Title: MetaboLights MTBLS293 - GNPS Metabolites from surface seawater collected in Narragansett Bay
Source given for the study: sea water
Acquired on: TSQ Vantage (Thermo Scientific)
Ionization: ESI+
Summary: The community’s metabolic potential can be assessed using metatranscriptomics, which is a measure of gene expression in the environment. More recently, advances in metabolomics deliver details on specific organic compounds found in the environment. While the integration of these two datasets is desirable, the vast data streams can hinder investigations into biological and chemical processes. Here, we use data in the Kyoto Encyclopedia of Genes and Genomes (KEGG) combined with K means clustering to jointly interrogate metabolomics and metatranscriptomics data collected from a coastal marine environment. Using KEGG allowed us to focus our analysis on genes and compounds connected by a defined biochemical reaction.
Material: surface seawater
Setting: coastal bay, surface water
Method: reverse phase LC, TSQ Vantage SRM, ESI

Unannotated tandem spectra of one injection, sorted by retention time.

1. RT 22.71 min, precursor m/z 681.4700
Big peaks (above 30% of base peak): 662.673; 291.317; 395.163
Mid-size peaks (10-30%): 561.147; 545.068; 620.709; 478.280; 491.368; 644.279; 236.287

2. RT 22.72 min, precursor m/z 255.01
Big peaks (above 30% of base peak): 87.871; 237.114
Mid-size peaks (10-30%): 130.112; 236.215; 198.973
Small peaks (below 10%): 109.060; 173.173; 219.051; 171.148; 155.031

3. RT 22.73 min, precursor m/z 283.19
Big peaks (above 30% of base peak): 209.036; 265.139
Mid-size peaks (10-30%): 197.111
Small peaks (below 10%): 211.157; 251.222; 266.182; 247.168; 223.109; 134.075; 183.215

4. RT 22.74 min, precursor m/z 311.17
Big peaks (above 30% of base peak): 149.044; 293.092; 135.067
Mid-size peaks (10-30%): 275.273; 302.358; 253.309
Small peaks (below 10%): 269.232; 193.026; 270.102; 278.976

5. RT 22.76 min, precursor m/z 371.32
Big peaks (above 30% of base peak): 259.075; 147.004; 240.844; 128.940
Mid-size peaks (10-30%): 353.081; 313.261; 290.321; 326.017; 111.009; 221.155

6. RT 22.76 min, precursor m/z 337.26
Big peaks (above 30% of base peak): 319.191; 279.068; 175.198
Mid-size peaks (10-30%): 251.174; 276.165; 291.026; 247.000; 296.311; 217.198; 320.160

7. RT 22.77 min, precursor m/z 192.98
Big peaks (above 30% of base peak): 151.839
Mid-size peaks (10-30%): 171.879; 119.110; 177.144
Small peaks (below 10%): 174.006; 175.139; 137.081; 117.121; 164.906; 151.137

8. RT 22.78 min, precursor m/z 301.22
Big peaks (above 30% of base peak): 283.114; 265.209
Mid-size peaks (10-30%): 255.291; 173.040; 241.214; 259.111; 223.198; 187.205; 159.076
Small peaks (below 10%): 213.129

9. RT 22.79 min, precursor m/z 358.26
Big peaks (above 30% of base peak): 130.049; 316.921; 147.966; 340.045
Mid-size peaks (10-30%): 341.056
Small peaks (below 10%): 339.325; 284.206; 322.122; 299.113; 316.309

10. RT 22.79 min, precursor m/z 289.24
Big peaks (above 30% of base peak): 271.317; 220.797; 261.223; 248.006; 233.119
Mid-size peaks (10-30%): 151.174; 243.252; 239.303; 215.188; 224.924

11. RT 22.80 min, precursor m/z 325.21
Big peaks (above 30% of base peak): 269.076
Mid-size peaks (10-30%): 268.078; 325.210
Small peaks (below 10%): 307.164; 213.160; 212.116; 251.305; 155.049

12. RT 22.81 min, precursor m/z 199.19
Big peaks (above 30% of base peak): 181.067
Mid-size peaks (10-30%): 163.151
Small peaks (below 10%): 97.985; 82.903; 121.100; 157.894; 157.099; 80.896; 72.056; 83.964

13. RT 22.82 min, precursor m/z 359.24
Big peaks (above 30% of base peak): 341.276; 148.041; 129.919
Mid-size peaks (10-30%): 317.806; 130.919; 278.182; 340.305; 313.019; 339.803; 316.780

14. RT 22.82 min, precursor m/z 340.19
Big peaks (above 30% of base peak): 134.975
Mid-size peaks (10-30%): 206.072; 322.165; 106.942
Small peaks (below 10%): 246.178; 112.095

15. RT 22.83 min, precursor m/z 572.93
Big peaks (above 30% of base peak): 319.058
Mid-size peaks (10-30%): 555.190; 563.706; 316.902; 317.903
Small peaks (below 10%): 535.174; 320.155; 537.045; 267.145; 347.270

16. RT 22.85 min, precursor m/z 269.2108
Big peaks (above 30% of base peak): 252.074
Mid-size peaks (10-30%): 156.017; 154.980
Small peaks (below 10%): 225.914; 234.244

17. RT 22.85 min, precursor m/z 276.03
Big peaks (above 30% of base peak): 276.030; 234.900; 169.991; 258.198; 248.228
Mid-size peaks (10-30%): 216.237; 232.178; 229.050; 220.054; 148.040

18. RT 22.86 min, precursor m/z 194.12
Big peaks (above 30% of base peak): 152.902; 134.932
Mid-size peaks (10-30%): 166.155; 151.945; 58.000
Small peaks (below 10%): 179.197; 170.855; 182.063; 99.951; 149.051

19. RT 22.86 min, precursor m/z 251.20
Big peaks (above 30% of base peak): 233.240; 195.191; 215.148
Mid-size peaks (10-30%): 177.067; 155.131; 149.012; 205.241; 173.171; 191.923; 133.123

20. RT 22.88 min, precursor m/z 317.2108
Big peaks (above 30% of base peak): 299.163; 281.230
Mid-size peaks (10-30%): 263.254; 245.100; 225.127; 253.110; 227.222
Small peaks (below 10%): 271.173; 215.124; 243.178

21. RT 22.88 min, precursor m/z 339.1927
Big peaks (above 30% of base peak): 321.140
Mid-size peaks (10-30%): 298.166; 324.047; 303.288; 322.124; 280.162; 251.929; 289.293
Small peaks (below 10%): 299.215; 202.099

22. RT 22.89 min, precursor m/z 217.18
Big peaks (above 30% of base peak): 199.004; 174.792; 175.815; 133.102; 157.107; 154.937
Mid-size peaks (10-30%): 171.181; 134.999; 110.934; 215.101

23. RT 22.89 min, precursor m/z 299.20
Big peaks (above 30% of base peak): 281.085
Mid-size peaks (10-30%): 263.216; 175.043; 252.927; 225.084
Small peaks (below 10%): 215.019; 211.200; 157.052; 221.130; 194.944

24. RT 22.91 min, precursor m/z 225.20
Big peaks (above 30% of base peak): 99.968; 207.013; 225.198; 183.921; 179.093; 197.084; 183.118
Mid-size peaks (10-30%): 204.775; 165.041; 165.984

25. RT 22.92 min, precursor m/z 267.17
Big peaks (above 30% of base peak): 210.988; 249.107
Mid-size peaks (10-30%): 155.000; 216.965; 225.180; 175.202; 225.874; 121.063
Small peaks (below 10%): 221.031; 239.235

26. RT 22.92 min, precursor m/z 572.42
Big peaks (above 30% of base peak): 319.031; 316.993; 555.100; 317.851
Small peaks (below 10%): 555.879; 283.251; 476.013; 540.169; 530.216; 527.078

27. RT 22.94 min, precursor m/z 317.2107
Big peaks (above 30% of base peak): 300.090
Mid-size peaks (10-30%): 246.185; 264.217; 228.146; 282.024; 262.206; 286.095; 220.193
Small peaks (below 10%): 253.858; 283.310

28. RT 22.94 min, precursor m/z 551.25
Big peaks (above 30% of base peak): 533.074; 542.200
Mid-size peaks (10-30%): 533.752; 468.258; 509.166; 233.141; 414.177; 523.515
Small peaks (below 10%): 375.431; 392.791

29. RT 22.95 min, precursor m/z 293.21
Big peaks (above 30% of base peak): 275.118; 177.011
Mid-size peaks (10-30%): 220.191; 237.176; 159.059; 257.132
Small peaks (below 10%): 219.243; 250.999; 149.008; 252.313

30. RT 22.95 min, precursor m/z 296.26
Big peaks (above 30% of base peak): 279.127
Mid-size peaks (10-30%): 278.083; 261.168; 243.222
Small peaks (below 10%): 226.127; 254.957; 233.098; 147.179; 237.187
